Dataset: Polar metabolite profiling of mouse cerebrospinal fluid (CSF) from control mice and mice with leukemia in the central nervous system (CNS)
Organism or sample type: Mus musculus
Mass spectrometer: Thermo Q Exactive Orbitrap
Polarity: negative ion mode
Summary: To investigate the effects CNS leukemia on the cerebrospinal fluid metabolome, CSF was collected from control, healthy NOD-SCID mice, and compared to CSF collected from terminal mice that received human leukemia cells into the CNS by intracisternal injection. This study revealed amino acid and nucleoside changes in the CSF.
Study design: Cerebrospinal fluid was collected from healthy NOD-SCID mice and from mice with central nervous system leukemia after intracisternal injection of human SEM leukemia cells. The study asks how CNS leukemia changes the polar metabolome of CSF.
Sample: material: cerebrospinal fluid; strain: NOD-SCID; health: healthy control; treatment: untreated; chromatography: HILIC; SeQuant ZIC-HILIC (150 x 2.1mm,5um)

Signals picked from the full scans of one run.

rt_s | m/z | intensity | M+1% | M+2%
657 | 408.031 | 4.3e5 | - | -
657 | 177.040 | 4.2e5 | - | -
657 | 272.041 | 4.0e5 | - | -
657 | 158.046 | 3.8e5 | - | -
658 | 451.054 | 7.5e5 | - | -
658 | 320.031 | 5.8e5 | - | -
659 | 321.027 | 2.4e6 | 18 | -
659 | 361.090 | 2.0e6 | 11 | -
659 | 149.009 | 1.0e6 | - | -
659 | 249.042 | 9.8e5 | - | -
659 | 406.032 | 8.1e5 | - | -
659 | 146.994 | 6.2e5 | - | -
659 | 537.054 | 5.4e5 | - | -
659 | 184.062 | 4.3e5 | - | -
659 | 151.994 | 4.1e5 | - | -
659 | 327.036 | 3.9e5 | - | -
659 | 426.043 | 3.8e5 | - | -
659 | 336.077 | 3.8e5 | - | -
660 | 407.028 | 3.4e6 | - | -
660 | 385.042 | 1.8e6 | 11 | -
660 | 426.982 | 1.6e6 | - | -
660 | 392.986 | 6.8e5 | - | -
660 | 76.012 | 5.1e5 | - | -
660 | 244.046 | 4.9e5 | - | -
662 | 135.022 | 1.4e6 | - | -
662 | 135.020 | 1.1e6 | - | -
662 | 381.038 | 4.2e5 | - | -
662 | 105.048 | 4.2e5 | - | -
663 | 135.037 | 3.1e6 | - | -
663 | 352.041 | 6.4e5 | - | -
663 | 295.010 | 5.1e5 | - | -
663 | 306.083 | 4.9e5 | - | -
665 | 422.993 | 2.5e6 | - | -
665 | 536.959 | 6.2e5 | - | -
665 | 438.983 | 4.4e6 | - | -
665 | 378.037 | 2.7e6 | - | -
665 | 261.025 | 2.2e6 | 12 | -
665 | 534.970 | 2.0e6 | 23 | -
665 | 207.004 | 1.8e6 | - | -
665 | 103.004 | 1.4e6 | - | -
665 | 89.006 | 1.2e6 | - | -
665 | 422.985 | 1.0e6 | - | -
665 | 527.070 | 9.1e5 | 11 | -
665 | 437.006 | 8.9e5 | 34 | -
665 | 422.786 | 6.7e5 | - | -
665 | 160.937 | 6.2e5 | - | -
665 | 357.047 | 6.1e5 | - | -
665 | 206.935 | 5.7e5 | - | -
665 | 291.053 | 4.6e5 | - | -
665 | 280.056 | 3.8e5 | - | -
666 | 438.023 | 7.3e5 | - | -
667 | 647.007 | 3.4e6 | 30 | 10
667 | 380.036 | 1.5e6 | - | -
667 | 359.063 | 5.9e5 | - | -
667 | 305.063 | 5.2e5 | - | -
667 | 365.073 | 4.7e5 | - | -
667 | 86.001 | 4.1e5 | - | -
667 | 91.700 | 3.8e5 | - | -
668 | 307.048 | 3.4e6 | - | -
668 | 135.072 | 2.6e6 | - | -
668 | 135.038 | 1.8e6 | - | -
668 | 171.030 | 1.8e6 | - | -
668 | 274.029 | 1.3e6 | 26 | -
668 | 279.036 | 1.3e6 | - | -
668 | 439.986 | 8.7e5 | - | -
668 | 452.983 | 8.4e5 | - | -
668 | 215.020 | 7.2e5 | - | -
668 | 616.996 | 6.7e5 | - | -
668 | 207.094 | 6.1e5 | - | -
668 | 417.041 | 6.1e5 | - | -
668 | 312.094 | 5.1e5 | - | -
668 | 423.253 | 5.1e5 | - | -
668 | 307.067 | 4.8e5 | - | -
668 | 497.060 | 4.7e5 | - | -
668 | 427.031 | 4.1e5 | - | -
668 | 541.066 | 3.8e5 | - | -
670 | 164.057 | 1.6e6 | - | -
670 | 135.057 | 1.4e6 | - | -
670 | 281.052 | 1.2e6 | - | -
670 | 422.056 | 8.6e5 | - | -
670 | 295.067 | 8.2e5 | - | -
670 | 208.046 | 7.2e5 | - | -
670 | 423.070 | 5.8e5 | - | -
670 | 86.025 | 5.3e5 | - | -
670 | 272.041 | 5.2e5 | - | -
670 | 351.057 | 4.1e5 | - | -
671 | 437.019 | 4.4e6 | - | -
671 | 197.009 | 2.2e6 | - | -
671 | 134.989 | 2.0e6 | - | -
671 | 228.997 | 1.7e6 | - | -
671 | 363.069 | 1.2e6 | - | -
671 | 157.012 | 1.1e6 | - | -
671 | 306.052 | 7.0e5 | - | -
671 | 253.036 | 5.4e5 | - | -
671 | 228.984 | 5.4e5 | - | -
671 | 118.015 | 4.5e5 | - | -
673 | 148.062 | 7.7e5 | - | -
673 | 105.758 | 7.5e5 | - | -
673 | 135.046 | 7.0e5 | - | -
673 | 135.013 | 6.0e5 | - | -
